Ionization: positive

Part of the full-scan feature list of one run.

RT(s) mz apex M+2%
232 1216.205 2.5e1 -
232 629.135 1.8e1 -
232 600.094 3.2e1 -
232 423.158 2.3e1 -
233 1199.203 2.9e1 -
233 1130.308 3.6e1 -
234 111.982 1.5e1 -
234 169.047 3.2e1 -
235 209.153 6.1e1 -
235 611.743 6.0e1 -
235 667.088 4.4e1 -
235 663.078 2.3e1 -
236 644.151 5.2e1 -
236 669.089 1.8e1 -
236 633.144 4.6e1 -
236 447.090 3.7e1 -
236 545.036 3.0e1 -
236 649.126 2.9e1 -
236 677.139 1.7e1 -
236 634.137 1.7e1 -
237 186.957 2.6e1 -
237 589.317 1.7e1 -
238 640.273 6.4e1 -
238 158.962 6.4e1 -
238 758.210 3.4e1 -
238 186.953 2.3e1 -
238 729.214 2.3e1 -
239 334.140 2.5e1 -
239 177.056 1.9e1 -
241 113.967 5.7e1 -
241 128.951 4.4e1 -
241 207.139 3.6e1 -
241 114.969 1.5e1 -
242 653.802 3.8e1 -
242 130.967 3.6e1 -
242 357.120 2.3e1 -
242 411.193 1.5e1 -
243 661.327 1.4e1 -
243 664.076 5.6e1 -
243 591.606 5.2e1 -
243 603.109 3.0e1 -
244 1976.025 5.9e1 -
244 665.079 4.9e1 -
245 478.563 2.4e1 -
246 293.066 4.1e1 -
246 788.222 2.7e1 -
246 728.211 2.4e1 -
246 1632.238 2.1e1 -
247 1179.124 2.5e1 -
247 151.037 3.4e1 -
247 481.102 2.7e1 -
248 548.014 1.4e1 -
248 159.103 4.2e1 -
249 461.256 2.6e1 -
249 1066.162 2.0e1 -
249 589.282 1.7e1 -
249 141.055 2.1e1 -
249 592.603 2.0e1 -
250 1182.211 6.6e1 -
250 618.056 6.0e1 -
250 548.153 5.5e1 -
250 587.136 5.4e1 -
250 619.069 5.4e1 -
250 775.211 3.0e1 -
250 603.105 2.9e1 -
250 1151.286 2.6e1 -
250 665.071 2.8e1 -
250 566.721 2.8e1 -
250 330.548 2.4e1 -
250 549.140 2.0e1 -
250 331.549 1.2e1 -
251 551.124 3.0e1 -
251 591.604 2.9e1 -
251 335.068 1.2e1 -
252 181.046 4.8e1 -
253 128.949 3.7e1 -
253 177.048 2.3e1 -
253 577.158 2.5e1 -
254 154.995 2.2e1 -
256 449.109 6.7e1 -
256 341.138 2.3e1 -
256 647.072 1.7e1 -
256 450.104 1.7e1 -
257 648.584 1.8e1 -
257 1836.403 3.2e1 -
258 449.104 4.9e1 -
258 595.737 4.2e1 -
258 529.026 3.0e1 -
258 1246.250 1.8e1 -
258 636.235 3.8e1 -
258 325.043 1.9e1 -
258 450.209 1.8e1 -
258 435.107 1.7e1 -
259 317.055 1.4e1 -
260 115.964 1.2e1 -
261 535.148 3.4e1 -
261 359.230 1.3e1 -
261 128.953 3.6e1 -
261 579.169 2.8e1 -
261 608.953 2.1e1 -
